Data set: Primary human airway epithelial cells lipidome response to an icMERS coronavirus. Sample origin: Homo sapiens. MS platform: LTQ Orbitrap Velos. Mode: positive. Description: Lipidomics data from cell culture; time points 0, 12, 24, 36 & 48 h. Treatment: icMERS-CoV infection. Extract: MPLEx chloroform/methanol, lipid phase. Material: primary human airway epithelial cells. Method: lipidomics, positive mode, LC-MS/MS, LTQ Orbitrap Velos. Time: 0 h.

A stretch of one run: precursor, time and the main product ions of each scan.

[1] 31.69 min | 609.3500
221.1144 | 0.05 / 279.1508 | 0.07 / 355.0796 | 1.00 / 371.1593 | 0.07 / 457.2807 | 0.06 /
489.1152 | 0.05 / 524.4626 | 0.20 / 525.4860 | 0.14 / 549.4604 | 0.06 / 551.4789 | 0.08 /
577.1686 | 0.07 / 590.7100 | 0.07 / 591.4656 | 0.45 / 592.5379 | 0.13

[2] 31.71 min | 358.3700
191.1165 | 0.04 / 238.0759 | 0.03 / 274.1757 | 0.04 / 295.1473 | 0.04 / 296.3213 | 0.10 /
300.2493 | 0.03 / 301.3670 | 0.03 / 302.1961 | 0.09 / 312.3185 | 0.03 / 313.0760 | 0.04 /
322.2422 | 0.05 / 323.2897 | 0.07 / 340.3091 | 1.00 / 341.2625 | 0.38

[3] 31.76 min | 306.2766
151.1535 | 0.12 / 166.1873 | 0.27 / 190.2041 | 0.10 / 200.1190 | 0.10 / 243.1534 | 0.10 /
247.2725 | 0.10 / 250.2354 | 0.12 / 264.2153 | 0.15 / 265.1610 | 0.12 / 271.2236 | 0.27 /
287.3443 | 0.16 / 288.3276 | 1.00 / 289.1835 | 0.57 / 303.2942 | 0.16

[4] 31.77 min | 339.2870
123.1292 | 0.05 / 209.1379 | 0.05 / 221.1538 | 0.04 / 235.1928 | 0.04 / 247.2798 | 0.04 /
251.2241 | 0.06 / 261.2185 | 0.04 / 279.2019 | 0.20 / 283.3058 | 0.04 / 293.3561 | 0.06 /
303.3228 | 0.20 / 311.2663 | 0.07 / 321.3101 | 1.00 / 322.2989 | 0.10

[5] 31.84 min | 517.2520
114.9987 | 0.01 / 117.0328 | 0.13 / 297.2303 | 0.01 / 309.1447 | 0.02 / 321.1244 | 0.54 /
323.1212 | 1.00 / 323.7982 | 0.06 / 429.3716 | 0.01 / 439.2141 | 0.08 / 443.2087 | 0.01 /
457.1868 | 0.01 / 498.3795 | 0.01 / 499.3592 | 0.10 / 500.4070 | 0.03

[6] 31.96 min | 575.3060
455.2828 | 0.26 / 481.3588 | 0.09 / 490.2777 | 0.11 / 501.3563 | 0.08 / 515.3336 | 0.38 /
516.4114 | 0.12 / 517.5131 | 0.16 / 531.4220 | 0.13 / 539.4756 | 0.16 / 543.4137 | 0.09 /
556.6207 | 0.25 / 557.4468 | 1.00 / 558.4520 | 0.25 / 566.7061 | 0.11

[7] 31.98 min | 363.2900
99.1253 | 0.35 / 149.0809 | 0.24 / 195.1419 | 0.12 / 222.1391 | 0.47 / 223.1462 | 0.43 /
246.9982 | 0.55 / 265.1782 | 0.26 / 289.3411 | 0.17 / 303.1605 | 0.08 / 305.1980 | 0.14 /
306.2274 | 0.52 / 307.2180 | 1.00 / 345.2986 | 0.62 / 346.2641 | 0.19

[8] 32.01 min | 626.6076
284.3155 | 0.52 / 521.3765 | 0.18 / 539.4380 | 0.32 / 541.5380 | 0.17 / 542.3331 | 0.15 /
550.3616 | 0.23 / 563.4830 | 0.19 / 564.4727 | 0.12 / 566.4058 | 0.36 / 567.5508 | 0.12 /
568.3854 | 0.33 / 591.5057 | 0.18 / 608.5021 | 1.00 / 609.4594 | 0.88

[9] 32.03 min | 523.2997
167.1385 | 0.04 / 193.0831 | 0.13 / 195.0981 | 0.39 / 207.0129 | 0.06 / 221.0987 | 0.37 /
297.2263 | 0.05 / 309.1929 | 0.05 / 325.1671 | 0.48 / 401.2410 | 1.00 / 445.3227 | 0.05 /
463.3473 | 0.14 / 488.3340 | 0.04 / 505.3333 | 0.45 / 506.2774 | 0.14

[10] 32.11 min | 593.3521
263.1108 | 1.00 / 311.3275 | 0.37 / 441.4261 | 0.20 / 455.3856 | 0.28 / 473.4464 | 0.27 /
508.2340 | 0.16 / 519.5221 | 0.14 / 533.4763 | 0.42 / 535.5240 | 0.28 / 557.5956 | 0.16 /
574.7540 | 0.30 / 575.5597 | 0.96 / 576.5876 | 0.29 / 585.1155 | 0.63

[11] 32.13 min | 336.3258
83.0709 | 0.14 / 97.1043 | 0.14 / 111.1365 | 0.16 / 164.1501 | 0.14 / 166.1504 | 0.14 /
180.2202 | 0.19 / 192.1474 | 0.19 / 194.1874 | 0.15 / 206.2046 | 0.19 / 220.2002 | 0.18 /
234.2278 | 0.19 / 248.2151 | 0.12 / 318.2823 | 1.00 / 319.2508 | 0.24

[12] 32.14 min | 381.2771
137.0663 | 0.07 / 195.1445 | 0.08 / 265.2484 | 0.07 / 279.2798 | 0.07 / 293.3352 | 0.08 /
307.2912 | 0.19 / 321.1622 | 0.14 / 322.3017 | 0.12 / 323.2077 | 0.09 / 325.3059 | 0.08 /
335.3258 | 0.16 / 345.3793 | 0.22 / 363.2980 | 1.00 / 364.2521 | 0.08

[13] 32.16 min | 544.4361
355.2258 | 0.11 / 383.3608 | 0.14 / 430.4250 | 0.11 / 459.3973 | 0.27 / 463.4512 | 0.18 /
470.5685 | 0.11 / 484.4453 | 0.46 / 485.2862 | 0.22 / 486.3104 | 0.15 / 497.3474 | 0.12 /
508.4172 | 0.28 / 509.3802 | 0.41 / 526.4214 | 1.00 / 527.4142 | 0.89

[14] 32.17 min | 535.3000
131.0665 | 0.05 / 167.0751 | 0.08 / 193.0759 | 0.11 / 207.1230 | 0.17 / 297.1344 | 0.11 /
311.1491 | 0.09 / 337.2129 | 0.10 / 399.3701 | 0.05 / 413.1898 | 0.20 / 414.4543 | 0.05 /
415.2733 | 1.00 / 475.4142 | 0.06 / 517.4365 | 0.20 / 518.3533 | 0.06

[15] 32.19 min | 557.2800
361.1645 | 0.15 / 362.1898 | 0.27 / 363.1448 | 0.31 / 371.1758 | 0.17 / 407.3589 | 0.22 /
472.1849 | 0.10 / 497.3388 | 0.15 / 499.3638 | 0.11 / 521.4067 | 0.17 / 522.3618 | 0.07 /
538.4680 | 0.35 / 539.4361 | 1.00 / 540.4648 | 0.32 / 548.9652 | 0.09

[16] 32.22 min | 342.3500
163.1741 | 0.02 / 224.1142 | 0.03 / 248.1958 | 0.02 / 255.3004 | 0.02 / 267.2731 | 0.10 /
268.3319 | 0.36 / 269.1108 | 0.03 / 282.2822 | 0.09 / 284.2785 | 0.02 / 286.3217 | 0.02 /
296.3015 | 0.07 / 307.2373 | 0.02 / 324.3517 | 1.00 / 325.2906 | 0.16

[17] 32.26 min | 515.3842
321.1387 | 0.62 / 355.1700 | 0.08 / 385.3460 | 0.09 / 399.3867 | 0.09 / 441.1977 | 0.08 /
455.3961 | 0.15 / 456.1323 | 0.08 / 457.3085 | 0.18 / 459.2932 | 0.35 / 471.3923 | 0.11 /
472.3584 | 0.07 / 479.4358 | 0.16 / 497.4304 | 1.00 / 498.4708 | 0.54

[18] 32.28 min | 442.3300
316.3259 | 0.07 / 357.3545 | 0.19 / 379.3373 | 0.25 / 381.3276 | 0.11 / 382.3212 | 1.00 /
383.3310 | 0.24 / 384.2850 | 0.09 / 386.2406 | 0.11 / 394.3653 | 0.05 / 407.3536 | 0.05 /
412.4746 | 0.15 / 424.4548 | 0.71 / 425.4283 | 0.19 / 426.3927 | 0.07

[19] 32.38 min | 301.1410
199.1280 | 0.04 / 205.2206 | 0.05 / 215.2091 | 0.03 / 223.2289 | 0.03 / 240.2734 | 0.23 /
241.1377 | 0.10 / 244.2479 | 0.03 / 245.1283 | 0.07 / 255.2283 | 0.11 / 265.3188 | 0.05 /
271.3188 | 0.03 / 282.3265 | 0.45 / 283.3105 | 1.00 / 287.3429 | 0.03

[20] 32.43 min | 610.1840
149.0446 | 0.20 / 221.0839 | 0.24 / 222.0845 | 0.12 / 239.0944 | 0.18 / 281.0505 | 0.11 /
285.0091 | 0.26 / 286.0093 | 0.19 / 299.0612 | 0.18 / 300.0619 | 0.16 / 311.2938 | 0.27 /
355.0694 | 0.70 / 356.0697 | 1.00 / 401.9839 | 0.12 / 416.0366 | 0.11

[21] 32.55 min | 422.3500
105.0698 | 0.20 / 106.0732 | 0.13 / 107.0764 | 0.03 / 164.1066 | 1.00 / 165.1102 | 0.96 /
166.1131 | 0.26 / 282.2803 | 0.03 / 283.2821 | 0.06 / 284.2853 | 0.07 / 301.2928 | 0.05 /
302.2957 | 0.11 / 308.2972 | 0.03 / 386.3325 | 0.06 / 404.3419 | 0.13

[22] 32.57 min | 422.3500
106.1255 | 0.04 / 147.1138 | 0.04 / 164.1035 | 1.00 / 165.0826 | 0.99 / 166.1149 | 0.31 /
283.3027 | 0.04 / 284.3542 | 0.05 / 300.3502 | 0.05 / 301.3406 | 0.21 / 302.2900 | 0.22 /
386.3597 | 0.05 / 403.4394 | 0.09 / 404.4095 | 0.43 / 405.3236 | 0.06

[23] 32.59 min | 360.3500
97.0697 | 0.03 / 120.1093 | 0.03 / 149.1242 | 0.03 / 191.1914 | 0.13 / 192.2266 | 0.04 /
217.1848 | 0.04 / 220.2094 | 0.04 / 241.2118 | 0.03 / 251.0345 | 0.04 / 269.8142 | 0.05 /
325.3310 | 0.04 / 326.2807 | 0.03 / 342.3594 | 0.39 / 343.2919 | 1.00

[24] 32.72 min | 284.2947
138.1138 | 0.07 / 148.9537 | 0.12 / 156.1773 | 0.10 / 186.1566 | 0.17 / 199.1286 | 0.08 /
200.0783 | 0.12 / 224.1464 | 0.56 / 228.2637 | 0.13 / 239.1915 | 0.08 / 241.2687 | 0.08 /
242.2378 | 0.18 / 248.1236 | 0.10 / 266.1456 | 1.00 / 267.2193 | 0.68

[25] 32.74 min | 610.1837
149.0447 | 0.45 / 167.0552 | 0.14 / 221.0841 | 0.49 / 225.0424 | 0.08 / 239.0946 | 0.35 /
266.9986 | 0.10 / 281.0507 | 0.25 / 285.0092 | 0.93 / 299.0613 | 0.47 / 344.9760 | 0.16 /
355.0696 | 1.00 / 400.9843 | 0.25 / 415.0358 | 0.09 / 418.9948 | 0.17

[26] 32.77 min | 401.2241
95.0853 | 0.01 / 109.1012 | 0.01 / 132.1016 | 0.01 / 175.1116 | 0.01 / 289.0988 | 0.01 /
311.2941 | 0.11 / 312.2975 | 0.03 / 345.1610 | 0.24 / 365.3202 | 0.01 / 371.3438 | 0.01 /
383.3301 | 0.09 / 401.2237 | 1.00

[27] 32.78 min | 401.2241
193.1310 | 0.03 / 271.2448 | 0.02 / 300.2887 | 0.04 / 301.2966 | 0.05 / 312.3168 | 0.09 /
323.1904 | 0.05 / 341.2759 | 0.04 / 345.1767 | 0.65 / 346.1399 | 0.04 / 355.3639 | 0.03 /
365.2854 | 0.07 / 382.3449 | 0.08 / 383.3869 | 1.00 / 384.2760 | 0.06

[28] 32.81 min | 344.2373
125.1373 | 0.08 / 196.1728 | 0.04 / 201.0980 | 0.04 / 235.1759 | 0.04 / 255.3136 | 0.06 /
269.1953 | 0.05 / 281.2185 | 0.05 / 284.3252 | 0.03 / 285.3231 | 0.04 / 289.2052 | 0.07 /
309.1805 | 0.07 / 312.3884 | 0.03 / 326.2789 | 0.60 / 327.1942 | 1.00

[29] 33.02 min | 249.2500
118.1342 | 0.29 / 132.1080 | 1.00 / 171.1080 | 0.01 / 175.1725 | 0.01 / 176.1334 | 0.02 /
189.2369 | 0.02 / 191.0953 | 0.02 / 193.1744 | 0.02 / 203.2305 | 0.02 / 205.0669 | 0.01 /
221.1615 | 0.02 / 231.2572 | 0.11

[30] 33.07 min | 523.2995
117.0146 | 0.15 / 193.0975 | 0.10 / 221.0750 | 0.12 / 247.0878 | 0.02 / 297.1247 | 0.04 /
309.1347 | 0.08 / 311.1377 | 0.02 / 325.1487 | 0.47 / 400.2589 | 0.03 / 401.2074 | 1.00 /
402.1337 | 0.02 / 445.2927 | 0.03 / 504.6815 | 0.02 / 505.3251 | 0.07

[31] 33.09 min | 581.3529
284.2971 | 0.26 / 298.2611 | 1.00 / 519.3780 | 0.24 / 520.3741 | 0.34 / 521.4498 | 0.17 /
523.4086 | 0.14 / 525.2662 | 0.74 / 526.3342 | 0.13 / 537.4671 | 0.11 / 545.3981 | 0.19 /
562.6017 | 0.18 / 563.4438 | 0.84 / 564.3467 | 0.35 / 565.2054 | 0.13

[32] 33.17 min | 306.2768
115.1256 | 0.11 / 151.1010 | 0.11 / 152.1842 | 0.08 / 179.1312 | 0.12 / 181.2348 | 0.15 /
235.2758 | 0.10 / 248.2165 | 0.11 / 250.1627 | 0.49 / 253.2198 | 0.13 / 262.0990 | 0.13 /
264.1973 | 0.38 / 288.3229 | 1.00 / 289.2184 | 0.50 / 290.2822 | 0.11

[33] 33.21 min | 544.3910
232.1029 | 0.12 / 383.3248 | 0.11 / 457.4355 | 0.42 / 459.2626 | 0.29 / 484.3622 | 0.17 /
486.3998 | 0.36 / 488.4592 | 0.15 / 497.4552 | 0.14 / 498.5364 | 0.22 / 508.4451 | 0.29 /
509.2620 | 0.33 / 525.5400 | 0.33 / 526.3898 | 1.00 / 527.3968 | 0.98

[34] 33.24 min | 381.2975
123.0630 | 0.13 / 165.2071 | 0.05 / 251.1228 | 0.05 / 279.3217 | 0.05 / 293.2854 | 0.06 /
321.2441 | 0.10 / 322.3535 | 0.06 / 323.3139 | 0.08 / 325.2923 | 0.06 / 335.3807 | 0.11 /
352.4188 | 0.05 / 353.4178 | 0.08 / 363.3358 | 1.00 / 364.2331 | 0.13

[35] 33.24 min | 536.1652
149.0447 | 0.49 / 167.0552 | 0.16 / 221.0839 | 0.09 / 223.0633 | 0.08 / 239.0945 | 0.07 /
281.0508 | 0.53 / 283.2628 | 0.09 / 284.2664 | 0.15 / 299.0613 | 1.00 / 341.0174 | 0.06 /
344.9760 | 0.21 / 359.0280 | 0.17 / 395.3515 | 0.06 / 415.0359 | 0.45

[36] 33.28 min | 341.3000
81.0800 | 0.16 / 83.1064 | 0.12 / 95.0876 | 0.26 / 97.0997 | 0.21 / 109.1112 | 0.25 /
111.0965 | 0.18 / 123.0622 | 0.18 / 137.0837 | 0.15 / 151.1361 | 0.06 / 249.2756 | 0.14 /
267.2668 | 0.53 / 285.3116 | 1.00 / 313.3546 | 0.05 / 323.3454 | 0.24

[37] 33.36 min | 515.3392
321.1879 | 0.22 / 329.2801 | 0.11 / 383.3128 | 0.07 / 384.4544 | 0.07 / 395.4787 | 0.11 /
411.2340 | 0.10 / 430.3477 | 0.13 / 441.3605 | 0.20 / 455.4309 | 0.19 / 457.4639 | 0.24 /
459.3698 | 0.66 / 479.3279 | 0.20 / 497.3800 | 1.00 / 498.4032 | 0.42

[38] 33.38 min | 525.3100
117.0271 | 0.14 / 118.1106 | 0.09 / 221.0934 | 0.08 / 222.1089 | 0.09 / 310.2081 | 0.07 /
311.2335 | 0.06 / 325.1954 | 0.15 / 326.1957 | 0.37 / 327.1834 | 0.32 / 401.2015 | 0.14 /
402.2655 | 0.52 / 403.2338 | 1.00 / 457.5177 | 0.10 / 507.4341 | 0.26

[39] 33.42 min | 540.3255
201.1359 | 0.08 / 283.1973 | 0.07 / 284.1840 | 0.06 / 285.0625 | 0.04 / 327.2308 | 0.13 /
455.2708 | 0.05 / 480.4414 | 0.06 / 482.4660 | 0.10 / 505.3852 | 0.15 / 507.1169 | 0.28 /
522.3553 | 0.36 / 523.2465 | 1.00 / 524.1500 | 0.04 / 531.9296 | 0.04

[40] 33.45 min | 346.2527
187.1122 | 0.06 / 201.1698 | 0.10 / 202.1783 | 0.06 / 207.1111 | 0.12 / 217.1756 | 0.05 /
219.1878 | 0.06 / 233.2142 | 0.06 / 243.1763 | 0.07 / 244.3009 | 0.10 / 255.1877 | 0.07 /
310.2985 | 0.19 / 311.1600 | 0.24 / 328.3021 | 1.00 / 329.1871 | 0.51

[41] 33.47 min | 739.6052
429.2603 | 0.04 / 443.2434 | 0.05 / 455.2303 | 0.33 / 457.2661 | 0.06 / 641.6895 | 0.09 /
663.6864 | 0.05 / 677.5452 | 0.04 / 679.5300 | 0.06 / 680.5413 | 0.13 / 681.5562 | 0.09 /
695.3129 | 0.08 / 703.6057 | 1.00 / 721.5778 | 0.33 / 722.6157 | 0.14

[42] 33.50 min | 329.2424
183.1990 | 0.08 / 197.0774 | 0.06 / 207.1506 | 0.15 / 209.0793 | 0.68 / 251.0121 | 0.18 /
253.1359 | 0.27 / 255.2595 | 0.14 / 268.3196 | 0.11 / 269.2585 | 0.11 / 273.2387 | 0.06 /
298.3122 | 0.11 / 301.3206 | 0.09 / 311.1422 | 1.00 / 312.2715 | 0.13

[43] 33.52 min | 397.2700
123.0309 | 0.12 / 151.0733 | 0.15 / 323.2671 | 0.21 / 337.2635 | 0.15 / 338.2847 | 0.13 /
341.2168 | 0.22 / 351.3050 | 0.13 / 355.4040 | 0.12 / 360.3715 | 0.13 / 361.3728 | 0.11 /
368.3935 | 0.26 / 369.3594 | 0.19 / 378.4046 | 0.43 / 379.2659 | 1.00

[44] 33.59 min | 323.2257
109.0579 | 0.10 / 111.0909 | 0.07 / 137.0353 | 0.08 / 167.0610 | 0.12 / 168.1035 | 0.13 /
169.1349 | 0.07 / 183.2015 | 0.06 / 219.2182 | 0.09 / 245.1763 | 0.14 / 263.1707 | 0.06 /
277.2615 | 0.08 / 287.1813 | 0.14 / 304.3421 | 0.07 / 305.2859 | 1.00

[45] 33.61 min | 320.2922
149.1376 | 0.04 / 184.0581 | 0.05 / 190.1744 | 0.04 / 206.9875 | 0.04 / 208.1104 | 0.04 /
220.1984 | 0.09 / 266.2823 | 0.06 / 278.2319 | 0.11 / 284.3550 | 0.16 / 292.1693 | 0.04 /
301.2607 | 1.00 / 302.2871 | 0.98 / 303.1623 | 0.17 / 306.2899 | 0.07

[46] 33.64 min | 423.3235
126.9808 | 0.10 / 319.2562 | 0.19 / 321.2814 | 0.06 / 323.3180 | 0.05 / 361.4189 | 0.07 /
363.3315 | 0.15 / 365.3882 | 0.08 / 367.3864 | 0.07 / 377.4558 | 0.10 / 382.2628 | 0.91 /
395.4224 | 0.05 / 404.3553 | 0.07 / 405.3500 | 1.00 / 406.3472 | 0.17

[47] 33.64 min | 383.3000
195.2271 | 0.01 / 354.3728 | 0.01 / 355.3770 | 0.02 / 365.3197 | 0.02 / 383.3007 | 1.00

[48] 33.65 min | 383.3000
175.1208 | 0.04 / 229.1803 | 0.05 / 239.1678 | 0.06 / 243.2272 | 0.04 / 245.2527 | 0.05 /
253.2345 | 0.05 / 271.2157 | 0.05 / 309.2535 | 0.04 / 323.2826 | 0.21 / 324.2675 | 0.09 /
325.3487 | 0.05 / 327.3381 | 0.06 / 354.3948 | 0.19 / 365.3144 | 1.00

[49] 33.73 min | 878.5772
527.3661 | 0.12 / 593.5347 | 0.03 / 637.3336 | 0.12 / 675.5181 | 0.11 / 692.0964 | 0.03 /
693.3911 | 0.53 / 731.5029 | 0.43 / 749.3553 | 1.00 / 787.5964 | 0.11 / 791.6948 | 0.04 /
805.5115 | 0.14 / 843.6537 | 0.11 / 860.5780 | 0.08 / 861.6337 | 0.05

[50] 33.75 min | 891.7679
286.0400 | 0.05 / 323.2383 | 0.05 / 491.3759 | 0.16 / 607.5796 | 1.00 / 608.8790 | 0.04 /
706.7740 | 0.03 / 729.6914 | 0.03 / 804.6461 | 0.10 / 805.7551 | 0.07 / 832.7788 | 0.05 /
833.7567 | 0.07 / 847.8989 | 0.03 / 873.7761 | 0.23 / 874.7096 | 0.07

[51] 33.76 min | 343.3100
81.0868 | 0.21 / 95.0783 | 0.28 / 97.1123 | 0.26 / 98.1320 | 0.16 / 109.1182 | 0.24 /
110.1089 | 0.16 / 111.1145 | 0.18 / 267.3001 | 0.17 / 268.3060 | 0.52 / 269.2769 | 0.25 /
285.3135 | 0.25 / 286.2863 | 1.00 / 287.3233 | 0.65 / 343.3105 | 0.32

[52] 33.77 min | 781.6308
184.0673 | 0.07 / 391.3992 | 0.06 / 467.2887 | 0.06 / 497.3200 | 0.06 / 598.6154 | 0.15 /
599.6255 | 0.27 / 715.5132 | 0.12 / 721.7324 | 0.14 / 722.5875 | 0.85 / 723.6014 | 1.00 /
733.6592 | 0.16 / 745.4408 | 0.14 / 763.5831 | 0.42 / 764.4955 | 0.11

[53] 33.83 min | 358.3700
105.9939 | 0.15 / 125.1678 | 0.18 / 180.1481 | 0.32 / 226.1099 | 0.11 / 232.1974 | 0.14 /
251.1412 | 0.44 / 259.1795 | 0.13 / 262.0634 | 0.16 / 273.3438 | 0.27 / 314.1838 | 0.71 /
326.2579 | 0.09 / 331.9617 | 0.24 / 340.1116 | 0.93 / 341.3331 | 1.00

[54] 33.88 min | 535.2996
117.0164 | 0.10 / 129.0248 | 0.15 / 193.0412 | 0.15 / 205.0529 | 0.13 / 207.0696 | 0.80 /
233.0652 | 0.15 / 309.1614 | 0.10 / 311.1687 | 0.39 / 327.2306 | 0.12 / 337.1645 | 0.21 /
413.1885 | 1.00 / 414.3865 | 0.09 / 415.2444 | 0.99 / 517.3798 | 0.37

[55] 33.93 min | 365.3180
157.1158 | 0.16 / 159.1294 | 0.16 / 197.1970 | 0.11 / 211.1544 | 0.13 / 225.1463 | 0.12 /
239.1640 | 0.17 / 253.2284 | 0.24 / 289.3460 | 0.12 / 295.2752 | 0.10 / 307.2829 | 0.11 /
309.2984 | 0.15 / 323.3360 | 0.13 / 329.3449 | 0.28 / 347.2770 | 1.00

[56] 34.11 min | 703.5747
183.9640 | 1.00 / 339.3306 | 0.03 / 364.2914 | 0.11 / 365.2330 | 0.08 / 390.1771 | 0.02 /
391.3091 | 0.03 / 419.1859 | 0.04 / 605.6279 | 0.02 / 643.6025 | 0.02 / 645.5700 | 0.02 /
659.5397 | 0.02 / 668.4633 | 0.02 / 685.5606 | 0.31 / 686.4636 | 0.06

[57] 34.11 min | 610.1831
149.0446 | 0.40 / 167.0552 | 0.16 / 221.0840 | 0.46 / 239.0945 | 0.32 / 281.0507 | 0.25 /
285.0092 | 0.95 / 299.0612 | 0.48 / 324.2286 | 0.16 / 325.2318 | 0.10 / 342.2388 | 0.15 /
344.9759 | 0.15 / 355.0695 | 1.00 / 400.9840 | 0.22 / 418.9946 | 0.18

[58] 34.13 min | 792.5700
102.1145 | 0.03 / 106.8971 | 0.04 / 121.0284 | 0.05 / 146.9802 | 0.08 / 184.0728 | 1.00 /
185.0774 | 0.06 / 260.1801 | 0.03 / 338.1506 | 0.03 / 400.4376 | 0.04 / 460.7932 | 0.03 /
555.9858 | 0.03 / 603.5255 | 0.04 / 609.5281 | 0.03 / 651.5370 | 0.05

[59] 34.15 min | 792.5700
184.1362 | 0.03 / 605.6903 | 0.15 / 606.6750 | 0.22 / 607.6233 | 1.00 / 608.5413 | 0.02 /
651.7342 | 0.06 / 732.6438 | 0.02 / 733.6230 | 0.08 / 748.7529 | 0.03 / 749.6882 | 0.03 /
756.6818 | 0.06 / 774.6803 | 0.14 / 775.6531 | 0.03 / 792.5588 | 0.19

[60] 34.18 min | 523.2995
117.0482 | 0.19 / 193.0742 | 0.09 / 207.2195 | 0.02 / 221.1378 | 0.14 / 247.1329 | 0.02 /
297.2029 | 0.04 / 309.2032 | 0.08 / 311.1469 | 0.02 / 323.2410 | 0.03 / 325.2288 | 0.56 /
401.1958 | 1.00 / 402.0909 | 0.02 / 445.3498 | 0.04 / 505.3012 | 0.09
